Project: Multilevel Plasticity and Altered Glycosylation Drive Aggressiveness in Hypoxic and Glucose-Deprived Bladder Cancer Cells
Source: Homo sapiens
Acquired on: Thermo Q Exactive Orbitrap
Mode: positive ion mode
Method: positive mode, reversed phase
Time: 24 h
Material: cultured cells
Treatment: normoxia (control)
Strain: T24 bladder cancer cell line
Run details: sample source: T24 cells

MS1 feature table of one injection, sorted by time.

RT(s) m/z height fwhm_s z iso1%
654 520.5102 5.2e4 17 - -
655 106.0656 3.1e5 847 - -
655 198.1853 2.6e5 7 - -
655 211.1692 2.2e5 8 - -
655 163.1481 2.0e5 8 - -
655 181.1587 1.4e5 8 - -
655 109.0764 1.3e5 323 - -
655 488.4247 9.1e4 259 - -
655 184.0051 9.1e4 306 - -
655 598.4876 8.6e4 7 - -
655 156.1384 6.8e4 60 - -
655 163.1117 6.4e4 58 - -
655 508.5118 5.5e4 24 - -
655 565.4827 5.5e4 13 - -
655 148.1121 4.8e4 48 - -
657 193.1587 2.2e5 8 - -
657 492.4563 2.1e5 205 - -
657 528.4315 1.6e5 207 - -
657 175.1481 1.5e5 16 - -
657 438.4093 1.2e5 155 - -
657 420.3620 1.1e5 215 1 44
657 410.3778 1.0e5 167 - -
657 457.4595 8.1e4 214 - -
657 467.4257 7.4e4 214 - -
657 1049.9081 7.0e4 150 - -
657 443.4439 6.8e4 176 - -
657 500.4249 6.6e4 29 - -
657 149.1326 6.5e4 13 - -
657 578.4442 6.1e4 9 - -
657 126.0914 5.6e4 32 - -
657 135.0135 5.5e4 17 - -
657 575.4268 5.5e4 9 - -
658 349.2371 2.7e5 15 1 24
658 478.4406 2.1e5 256 1 38
658 450.4092 1.7e5 198 - -
658 476.4248 1.5e5 220 - -
658 446.3781 1.3e5 302 - -
658 566.4465 1.2e5 295 - -
658 458.3779 9.3e4 159 - -
658 492.4324 8.4e4 145 - -
658 73.0655 7.4e4 70 - -
658 412.3936 7.1e4 42 - -
658 121.9663 6.3e4 47 - -
658 499.4509 6.2e4 132 - -
658 206.0998 5.1e4 9 - -
658 678.5050 4.9e4 12 - -
660 462.4091 1.3e5 195 - -
660 534.4588 7.9e4 45 - -
660 149.9881 5.1e4 13 - -
660 105.0703 4.7e4 13 - -
661 172.1155 1.9e5 11 - -
661 591.4580 1.4e5 306 - -
661 436.3936 1.3e5 323 - -
661 144.1747 1.1e5 303 - -
661 554.4631 1.0e5 5 - -
661 116.0531 8.6e4 290 - -
661 447.3470 7.0e4 16 - -
661 549.4104 5.8e4 9 - -
661 589.5001 5.4e4 9 - -
661 449.3972 5.2e4 9 - -
662 481.4430 2.7e5 191 - -
662 530.4972 1.4e5 312 - -
662 479.4268 1.3e5 147 - -
662 562.4655 1.1e5 289 - -
662 585.5046 1.0e5 167 - -
662 502.4406 8.8e4 198 - -
662 489.4663 8.8e4 144 - -
662 501.4662 8.6e4 257 - -
662 679.4288 8.5e4 79 - -
662 630.5256 6.0e4 27 - -
662 834.5979 5.7e4 20 - -
662 117.1100 5.6e4 9 - -
662 586.4657 5.3e4 39 - -
662 123.0808 4.9e4 15 - -
663 496.4627 3.1e5 254 - -
663 563.4842 1.3e5 155 - -
663 575.4845 8.9e4 212 - -
663 523.4511 7.9e4 196 - -
663 426.4092 7.7e4 213 - -
663 489.4111 6.5e4 50 - -
663 130.1509 5.8e4 9 - -
665 193.0875 1.8e5 340 - -
665 190.1261 1.3e5 352 - -
665 174.1146 6.9e4 5 - -
665 543.4983 5.8e4 19 - -
665 85.0848 5.5e4 21 - -
665 525.5029 5.4e4 24 - -
665 463.4128 5.0e4 23 - -
665 214.1261 4.5e4 7 - -
666 430.4406 1.5e5 278 - -
666 482.4479 1.1e5 163 - -
666 150.0479 8.1e4 15 - -
666 188.1433 7.9e4 452 - -
666 589.4422 7.4e4 271 - -
666 174.1410 6.1e4 15 - -
666 216.1747 5.6e4 17 - -
667 510.4376 1.3e5 11 - -
667 580.4616 1.0e5 308 - -
667 412.3934 5.4e4 11 - -
667 240.1804 5.0e4 16 - -
669 609.5042 9.1e4 167 - -
669 507.4750 7.9e4 180 - -
669 180.0639 6.5e4 321 - -
670 573.4677 8.6e4 296 - -
670 408.3619 8.1e4 167 - -
670 477.4659 7.3e4 110 - -
670 526.4679 7.2e4 145 - -
670 306.2425 7.0e4 368 - -
670 486.4095 6.2e4 222 - -
672 552.4808 2.7e5 319 1 29
672 540.4809 2.5e5 264 - -
672 135.9812 2.5e5 12 - -
672 491.4819 2.1e5 231 1 37
672 503.4817 1.9e5 253 - -
672 529.4984 1.8e5 306 - -
672 551.4837 1.5e5 295 - -
672 504.4319 1.4e5 144 - -
672 510.5232 1.1e5 273 - -
672 520.5144 7.0e4 47 - -
672 496.5088 5.8e4 12 - -
672 688.1971 4.8e4 20 - -
673 505.4975 2.9e5 302 1 35
673 542.4963 2.6e5 319 - -
673 517.4976 2.3e5 307 - -
673 576.4804 2.1e5 316 1 27
673 537.4676 1.6e5 191 - -
673 507.5129 1.6e5 303 - -
673 479.4819 1.5e5 190 - -
673 522.5242 1.3e5 246 - -
673 528.4808 1.3e5 148 - -
673 513.4665 1.3e5 137 - -
673 567.4989 1.2e5 285 - -
673 588.4800 1.2e5 304 - -
673 561.4675 1.2e5 207 - -
673 549.4678 1.2e5 306 - -
673 525.4673 1.2e5 287 - -
673 469.4423 1.1e5 156 - -
673 550.4663 1.1e5 151 - -
673 534.5247 9.5e4 254 - -
673 547.4520 9.0e4 91 - -
673 494.5010 8.9e4 293 - -
673 574.4656 8.7e4 253 - -
673 516.4840 8.7e4 264 - -
673 513.4120 8.6e4 174 - -
673 612.1598 8.5e4 8 - -
673 535.4520 7.7e4 173 - -
673 587.4839 7.3e4 288 - -
673 559.4529 6.3e4 131 - -
673 618.5262 5.9e4 19 - -
673 546.5247 5.8e4 35 - -
673 581.5140 5.4e4 8 - -
673 610.5230 5.2e4 21 - -
673 143.1065 4.7e4 15 - -
674 136.0376 2.1e5 19 - -
674 527.4822 1.6e5 303 - -
674 501.4116 8.6e4 171 - -
674 194.0799 7.2e4 329 - -
674 136.0019 7.0e4 16 - -
674 619.4878 5.7e4 88 - -
676 136.0654 3.3e5 5 - -
676 136.0287 2.9e5 16 - -
676 111.0206 1.4e5 51 - -
676 466.4114 1.2e5 9 - -
676 598.5225 6.3e4 26 - -
676 589.5004 6.1e4 17 - -
676 149.9879 5.2e4 5 - -
677 504.4850 7.3e4 214 - -
678 477.4288 5.6e4 32 - -
678 532.5177 5.3e4 24 - -
678 437.3973 4.7e4 11 - -
680 539.4276 2.9e5 257 1 38
680 593.4739 1.9e5 306 - -
680 756.5509 1.4e5 223 - -
680 597.5046 1.3e5 291 - -
680 537.4122 8.6e4 203 - -
680 516.4560 6.4e4 20 - -
680 1039.9242 6.2e4 163 - -
680 549.4109 6.0e4 23 - -
680 477.4108 5.7e4 40 - -
680 512.4745 5.5e4 9 - -
681 135.9806 3.0e5 7 - -
681 568.4618 1.9e5 307 - -
681 109.0110 1.5e5 312 - -
681 541.5001 1.5e5 287 - -
681 607.4884 9.1e4 300 - -
681 525.4124 7.7e4 227 - -
681 508.5172 4.6e4 13 - -
682 565.4429 2.7e5 319 - -
682 834.5986 5.3e4 13 - -
684 498.4783 1.5e5 310 - -
684 511.4511 7.4e4 16 - -
684 656.5283 6.9e4 7 - -
684 1027.9224 5.4e4 15 - -
684 705.5813 5.1e4 9 - -
685 581.4742 2.5e5 306 - -
685 442.4406 1.8e5 223 - -
685 577.4425 1.5e5 315 - -
685 524.5386 9.6e4 290 - -
685 518.5014 9.5e4 299 - -
685 338.3414 9.3e4 86 - -
